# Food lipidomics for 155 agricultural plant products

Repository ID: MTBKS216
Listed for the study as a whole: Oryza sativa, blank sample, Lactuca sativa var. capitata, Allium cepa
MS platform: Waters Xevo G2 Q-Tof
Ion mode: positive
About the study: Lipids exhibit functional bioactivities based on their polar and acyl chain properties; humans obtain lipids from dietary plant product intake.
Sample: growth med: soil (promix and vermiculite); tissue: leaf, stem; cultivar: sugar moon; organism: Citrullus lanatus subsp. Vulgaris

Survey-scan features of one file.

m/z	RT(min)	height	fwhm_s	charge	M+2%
199.171	2.93	5.4e2	6	-	-
818.550	2.95	6.2e2	8	1	-
836.577	2.95	5.0e2	10	-	-
832.500	2.95	4.7e2	9	-	-
411.278	2.95	3.4e2	16	-	-
379.262	2.98	1.4e3	8	-	-
852.589	2.98	1.3e3	6	-	-
821.556	2.98	1.1e3	13	-	-
609.454	2.98	1.1e3	8	-	-
853.579	2.98	8.9e2	6	-	-
847.565	2.98	7.0e2	7	-	-
628.464	2.98	6.7e2	9	-	-
428.781	2.98	6.3e2	8	-	-
627.470	3.01	1.7e3	8	-	-
573.414	3.01	1.3e3	4	-	-
591.440	3.01	9.9e2	5	-	-
780.523	3.01	7.7e2	13	-	-
440.804	3.02	4.9e2	6	-	-
419.776	3.04	4.6e2	9	-	-
800.537	3.05	1.2e3	7	1	-
171.151	3.05	8.2e2	33	-	-
423.786	3.05	5.0e2	9	-	-
491.356	3.05	4.6e2	7	-	-
845.573	3.07	1.3e3	7	-	-
777.490	3.07	1.0e3	10	-	-
683.524	3.07	7.1e2	7	-	-
413.271	3.07	6.8e2	13	-	-
411.781	3.10	9.8e2	9	2	-
333.261	3.10	9.4e2	12	-	-
965.623	3.10	7.9e2	7	-	-
777.527	3.10	7.7e2	11	-	-
183.149	3.10	4.4e2	11	-	-
924.607	3.10	4.0e2	8	-	-
756.524	3.14	1.3e3	10	-	-
985.651	3.14	1.2e3	10	-	-
798.584	3.14	1.1e3	16	-	-
791.532	3.14	7.9e2	24	-	-
449.331	3.14	7.2e2	10	-	-
837.581	3.14	5.7e2	9	-	-
111.092	3.14	4.3e2	21	-	-
449.350	3.14	4.2e2	18	-	-
815.567	3.17	7.4e2	12	-	-
829.510	3.17	3.5e2	8	-	-
791.518	3.20	8.3e2	12	-	-
403.771	3.20	6.9e2	8	-	-
796.556	3.23	1.6e3	11	-	-
712.495	3.23	7.0e2	12	-	-
837.566	3.23	6.3e2	14	-	-
783.548	3.23	5.2e2	16	-	-
780.512	3.27	1.1e3	7	-	-
190.956	3.27	7.1e2	24	-	-
948.631	3.27	5.2e2	18	-	-
780.547	3.27	4.9e2	11	-	-
846.579	3.27	4.7e2	8	-	-
811.562	3.31	9.8e2	15	-	-
443.811	3.31	9.8e2	13	-	-
435.814	3.31	5.7e2	11	-	-
566.411	3.31	4.6e2	15	-	-
423.808	3.32	4.0e2	7	-	-
811.574	3.33	1.0e3	24	-	-
816.559	3.33	8.8e2	13	-	-
434.806	3.33	7.2e2	8	-	-
767.479	3.35	1.5e3	5	-	-
606.475	3.35	7.7e2	7	-	-
690.510	3.35	5.2e2	11	-	-
207.159	3.35	4.3e2	34	-	-
128.106	3.35	3.5e2	11	-	-
798.565	3.38	1.5e3	9	1	32
334.266	3.38	1.5e3	7	-	-
773.543	3.38	1.4e3	14	-	-
820.557	3.38	1.0e3	14	-	-
169.134	3.38	8.0e2	45	-	-
818.547	3.38	7.5e2	7	1	-
842.594	3.38	6.1e2	15	1	-
689.499	3.38	5.5e2	21	-	-
322.765	3.42	5.9e2	18	-	-
816.572	3.42	4.9e2	16	-	-
392.772	3.45	6.9e2	14	-	-
135.116	3.47	1.7e3	10	-	-
333.246	3.47	9.1e2	12	-	-
777.526	3.58	1.1e3	12	-	-
851.608	3.58	1.1e3	27	-	-
774.551	3.58	9.9e2	18	-	-
190.958	3.61	5.6e2	24	-	-
832.559	3.61	4.9e2	8	-	-
147.933	3.65	1.1e3	60	-	-
823.574	3.68	1.1e3	15	-	-
803.546	3.72	1.7e3	8	-	-
713.509	3.72	1.2e3	17	-	-
1507.044	3.75	8.3e2	13	-	-
780.779	3.80	9.4e2	19	-	-
1461.056	3.80	9.2e2	16	-	-
1561.083	3.83	1.2e3	13	-	-
1461.996	3.87	1.2e3	28	-	-
925.541	3.87	6.9e2	15	-	-
549.419	3.90	6.7e2	19	-	-
808.557	3.94	1.4e3	9	-	-
909.646	3.94	1.1e3	16	-	-
184.073	3.97	1.0e3	28	-	-
1563.088	3.97	7.2e2	11	-	-
1535.067	4.02	1.5e3	11	-	-
735.512	4.02	7.1e2	15	-	-
774.553	4.02	5.2e2	13	-	-
782.343	4.05	1.5e3	7	-	-
1419.028	4.09	1.6e3	8	-	-
755.576	4.09	1.5e3	13	-	-
718.540	4.09	1.4e3	11	-	-
426.303	4.09	9.6e2	8	-	-
850.600	4.09	8.5e2	13	-	-
337.276	4.09	7.4e2	11	-	-
826.601	4.12	1.5e3	6	1	-
391.282	4.12	7.2e2	21	-	-
147.932	4.12	5.9e2	28	-	-
713.512	4.16	1.6e3	13	-	-
188.957	4.16	5.4e2	26	-	-
1486.086	4.19	9.5e2	19	-	-
1459.083	4.19	7.4e2	15	-	-
322.270	4.27	1.3e3	15	-	-
413.800	4.27	5.5e2	26	-	-
826.592	4.30	1.1e3	13	-	-
740.544	4.30	5.4e2	15	-	-
1491.096	4.34	5.4e2	17	-	-
715.520	4.37	1.5e3	13	-	-
1485.085	4.37	1.4e3	8	-	-
941.691	4.37	7.8e2	11	-	-
907.504	4.37	6.8e2	10	-	-
604.532	4.41	1.1e3	19	-	-
815.641	4.41	9.1e2	9	-	-
207.161	4.41	3.9e2	8	-	-
904.548	4.44	7.9e2	19	-	-
890.487	4.44	4.6e2	8	-	-
908.671	4.48	1.3e3	13	-	-
923.496	4.52	1.6e3	15	-	-
922.507	4.52	1.2e3	13	-	-
885.563	4.52	9.6e2	15	-	-
830.641	4.52	5.5e2	10	-	-
965.587	4.55	1.5e3	13	1	58
814.640	4.55	9.7e2	19	-	-
841.654	4.55	7.9e2	10	-	-
826.640	4.55	6.0e2	14	-	-
802.639	4.61	1.6e3	14	-	-
708.554	4.61	1.5e3	10	-	-
947.576	4.61	5.9e2	16	-	-
917.581	4.61	4.1e2	17	-	-
808.581	4.65	1.6e3	11	1	-
391.286	4.65	9.3e2	24	1	-
597.483	4.65	7.7e2	6	-	-
1547.174	4.65	7.0e2	13	-	-
786.835	4.65	5.7e2	9	-	-
712.486	4.65	4.9e2	56	-	-
1575.189	4.65	4.3e2	7	-	-
964.589	4.65	3.7e2	19	-	-
905.549	4.68	1.6e3	14	-	-
779.548	4.68	1.4e3	15	-	-
770.556	4.68	1.4e3	7	-	-
169.134	4.68	8.5e2	17	-	-
815.634	4.68	7.8e2	9	-	-
889.553	4.68	5.3e2	13	-	-
1562.200	4.71	1.6e3	7	1	-
688.483	4.71	9.5e2	15	-	-
718.552	4.71	4.3e2	13	-	-
792.552	4.73	4.6e2	28	-	-
279.162	4.76	5.0e2	22	-	-
911.689	4.76	5.0e2	8	-	-
147.932	4.80	9.7e2	27	-	-
965.570	4.80	7.7e2	13	-	-
911.495	4.80	6.6e2	14	-	-
630.459	4.80	6.5e2	8	-	-
950.608	4.80	4.3e2	12	-	-
111.092	4.83	5.0e2	28	-	-
815.626	4.87	1.3e3	12	-	-
663.574	4.87	1.2e3	7	-	-
339.287	4.87	6.9e2	15	-	-
190.958	4.87	6.8e2	45	-	-
599.497	4.90	1.6e3	10	1	-
763.599	4.90	1.5e3	14	-	-
779.539	4.90	1.2e3	13	-	-
750.619	4.90	1.0e3	14	-	-
747.592	4.90	7.6e2	9	-	-
748.615	4.90	7.4e2	16	-	-
155.116	4.90	6.6e2	12	-	-
714.514	4.90	5.4e2	18	-	-
169.138	4.90	4.7e2	11	-	-
716.516	4.94	8.3e2	5	-	-
749.635	4.94	7.1e2	18	-	-
889.529	4.94	5.1e2	9	-	-
765.597	4.94	4.7e2	12	-	-
904.579	4.97	6.6e2	12	-	-
746.562	4.97	5.8e2	14	-	-
169.131	4.97	5.5e2	11	-	-
747.626	4.97	3.7e2	17	-	-
158.155	4.97	3.3e2	15	-	-
690.504	4.99	7.6e2	9	-	-
661.551	4.99	6.7e2	4	-	-
199.174	4.99	5.1e2	5	-	-
391.281	5.00	1.4e3	37	-	-
142.125	5.00	3.8e2	5	-	-
999.728	5.01	1.2e3	8	-	-
781.631	5.01	6.9e2	10	-	-
800.604	5.02	8.9e2	6	-	-
169.135	5.03	9.4e2	11	-	-
810.577	5.03	7.5e2	12	-	-
853.657	5.03	7.0e2	7	-	-
664.587	5.03	6.9e2	3	-	-
846.643	5.03	5.6e2	6	-	-
1022.670	5.03	5.5e2	7	-	-
427.373	5.03	5.0e2	12	-	-
925.700	5.03	4.1e2	8	-	-
668.606	5.05	1.2e3	8	-	-
568.426	5.05	5.9e2	14	-	-
779.510	5.05	5.6e2	7	-	-
747.598	5.05	5.0e2	11	-	-
763.638	5.05	4.0e2	7	-	-
845.617	5.07	7.2e2	13	-	-
688.476	5.07	5.8e2	5	1	-
183.150	5.07	5.1e2	10	-	-
114.092	5.07	3.6e2	22	-	-
759.587	5.11	1.0e3	12	-	-
798.577	5.11	7.6e2	9	-	-
779.549	5.11	7.4e2	8	-	-
599.446	5.11	3.3e2	9	-	-
569.433	5.13	1.2e3	12	-	-
190.961	5.13	9.6e2	16	-	-
149.025	5.13	6.3e2	11	-	-
128.108	5.13	5.7e2	18	-	-
619.530	5.17	1.3e3	6	-	-
170.129	5.17	8.0e2	18	-	-
690.504	5.17	6.9e2	8	-	-
620.542	5.17	4.9e2	8	-	-
147.935	5.20	1.3e3	9	-	-
894.297	5.26	1.1e3	9	-	-
896.317	5.26	9.9e2	9	-	-
615.237	5.26	7.3e2	9	-	-
1512.053	5.28	6.7e2	7	-	-
895.047	5.28	6.1e2	7	-	-
619.531	5.34	1.6e3	8	-	-
580.543	5.34	1.0e3	10	-	-
915.514	5.34	5.9e2	14	-	-
613.500	5.34	4.9e2	10	-	-
782.568	5.39	1.7e3	18	-	-
870.623	5.39	1.5e3	27	-	-
688.488	5.39	1.1e3	21	1	-
842.587	5.39	6.1e2	14	-	-
710.464	5.39	5.7e2	18	-	-
955.598	5.39	5.6e2	25	-	-
804.622	5.39	3.9e2	11	-	-
955.559	5.41	1.5e3	7	-	-
789.608	5.41	1.5e3	20	-	-
870.615	5.41	1.1e3	13	-	-
790.632	5.41	7.2e2	14	-	-
774.597	5.41	7.1e2	8	-	-
716.526	5.41	3.5e2	14	-	-
778.536	5.44	1.2e3	19	1	-
569.437	5.44	7.7e2	14	-	-
761.592	5.44	7.4e2	21	1	-
829.707	5.44	6.7e2	14	-	-
111.094	5.44	4.4e2	12	-	-
816.634	5.47	1.2e3	11	-	-
171.151	5.47	5.3e2	14	-	-
714.504	5.47	5.0e2	25	-	-
866.676	5.47	4.2e2	10	-	-
815.645	5.51	1.3e3	12	-	-
597.435	5.51	1.0e3	16	-	-
900.743	5.51	5.4e2	8	-	-
747.624	5.51	4.8e2	9	-	-
803.634	5.54	1.6e3	9	-	-
680.620	5.54	1.3e3	10	1	-
569.424	5.54	6.6e2	22	-	-
128.109	5.54	6.3e2	14	-	-
129.100	5.54	4.3e2	11	-	-
671.428	5.54	4.2e2	11	-	-
156.141	5.54	4.0e2	22	-	-
666.612	5.58	5.0e2	16	-	-
1534.171	5.62	1.6e3	6	-	-
867.678	5.62	1.1e3	11	-	-
915.528	5.62	7.4e2	15	-	-
783.585	5.62	6.0e2	22	-	-
423.272	5.65	9.9e2	9	-	-
874.572	5.65	7.8e2	11	-	-
952.742	5.65	7.2e2	21	1	-
844.598	5.65	5.9e2	6	-	-
780.555	5.68	1.6e3	26	-	-
1192.814	5.68	8.4e2	8	-	-
882.697	5.68	5.1e2	12	-	-
207.157	5.68	4.3e2	21	-	-
190.959	5.71	8.5e2	24	-	-
705.622	5.71	7.8e2	8	-	-
781.572	5.71	7.4e2	7	-	-
716.509	5.71	6.2e2	18	-	-
995.780	5.72	1.1e3	9	1	-
149.932	5.72	9.8e2	34	-	-
815.733	5.72	9.3e2	8	-	-
111.093	5.72	5.3e2	13	-	-
139.124	5.72	4.1e2	35	-	-
1002.740	5.74	1.5e3	13	-	-
868.664	5.74	9.0e2	8	-	-
147.935	5.74	6.2e2	9	-	-
1094.812	5.74	5.5e2	6	-	-
780.546	5.76	1.7e3	19	1	-
782.564	5.76	1.4e3	25	1	69
568.420	5.76	1.0e3	8	-	-
787.598	5.76	9.6e2	29	-	-
868.686	5.76	8.7e2	13	-	-
761.586	5.76	5.2e2	7	-	-
1000.738	5.76	5.1e2	9	-	-
1058.714	5.76	5.0e2	7	-	-
199.170	5.76	4.4e2	8	-	-
597.462	5.76	3.1e2	12	-	-
1070.793	5.78	1.1e3	7	-	-
128.107	5.78	5.2e2	21	-	-
614.575	5.80	1.2e3	7	-	-
892.532	5.80	7.7e2	20	-	-
910.694	5.80	6.5e2	9	-	-
889.574	5.84	1.0e3	9	-	-
690.503	5.84	9.9e2	23	-	-
778.543	5.84	9.8e2	25	-	-
1192.855	5.84	7.2e2	9	-	-
856.579	5.84	6.2e2	16	-	-
183.149	5.84	4.9e2	12	-	-
836.628	5.84	3.9e2	11	-	-
991.614	5.86	7.9e2	7	-	-
804.644	5.86	5.4e2	9	-	-
954.756	5.91	5.8e2	10	1	-
129.103	5.91	3.7e2	36	-	-
169.133	5.94	1.3e3	62	-	-
895.549	5.94	1.2e3	27	-	-
1049.787	5.94	1.2e3	15	-	-
901.557	5.94	1.1e3	11	-	-
713.494	5.94	6.2e2	12	-	-
407.281	5.94	5.4e2	8	-	-
611.480	5.94	5.2e2	7	-	-
597.487	5.94	5.2e2	11	-	-
128.103	5.94	4.8e2	16	-	-
1075.801	5.94	4.8e2	11	-	-
878.667	5.94	3.5e2	13	-	-
763.611	5.94	3.4e2	12	-	-
137.109	5.94	3.2e2	14	-	-
188.959	5.97	1.0e3	54	-	-
859.736	5.97	9.4e2	15	-	-
190.956	5.97	8.0e2	13	-	-
1051.764	5.97	7.7e2	20	-	-
529.456	5.97	6.1e2	14	-	-
612.480	5.97	4.4e2	11	-	-
980.769	6.00	1.1e3	7	-	-
839.651	6.00	1.1e3	9	-	-
554.448	6.00	7.7e2	17	-	-
779.539	6.00	4.2e2	17	-	-
149.024	6.03	7.8e2	44	-	-
170.152	6.03	5.2e2	12	-	-
1077.732	6.03	3.6e2	7	-	-
810.674	6.05	1.6e3	13	1	79
892.543	6.05	7.1e2	12	-	-
764.632	6.09	1.3e3	17	-	-
363.265	6.09	1.1e3	13	-	-
540.529	6.09	1.0e3	7	-	-
826.703	6.09	5.8e2	19	-	-
789.620	6.09	3.5e2	13	-	-
1072.808	6.12	1.3e3	11	-	-
870.589	6.12	1.3e3	17	-	-
716.524	6.12	5.3e2	18	-	-
1056.804	6.12	5.1e2	10	-	-
1006.795	6.12	4.1e2	15	-	-
909.530	6.12	4.0e2	18	-	-
648.607	6.15	1.6e3	11	-	-
870.561	6.15	1.3e3	8	-	-
871.806	6.15	1.3e3	7	-	-
868.701	6.15	9.8e2	11	-	-
712.491	6.15	9.1e2	48	-	-
1459.953	6.15	9.0e2	12	-	-
689.493	6.15	6.0e2	53	-	-
898.683	6.15	3.3e2	17	-	-
199.172	6.15	3.2e2	17	-	-
764.641	6.18	1.2e3	15	-	-
797.664	6.18	1.1e3	13	-	-
397.379	6.18	1.1e3	14	-	-
825.695	6.21	1.4e3	17	-	-
690.513	6.21	8.5e2	16	-	-
869.691	6.21	5.7e2	10	-	-
671.461	6.21	3.5e2	22	-	-
711.487	6.21	3.4e2	16	-	-
688.490	6.25	1.5e3	32	-	-
784.578	6.25	9.5e2	18	-	-
170.126	6.25	7.8e2	12	-	-
151.077	6.25	7.0e2	21	-	-
714.502	6.28	7.4e2	20	-	-
759.560	6.28	7.3e2	7	-	-
757.551	6.28	5.7e2	16	-	-
845.668	6.28	5.0e2	8	-	-
1075.825	6.31	1.4e3	14	-	-
190.958	6.31	8.8e2	24	-	-
691.509	6.31	6.1e2	12	-	-
779.554	6.31	5.4e2	10	-	-
784.530	6.31	5.3e2	14	-	-
301.217	6.31	5.0e2	9	-	-
939.764	6.31	4.8e2	10	-	-
861.709	6.31	3.9e2	10	-	-
864.679	6.31	3.9e2	15	-	-
535.419	6.34	5.5e2	12	-	-
760.579	6.34	5.2e2	11	-	-
1444.914	6.34	5.0e2	10	-	-
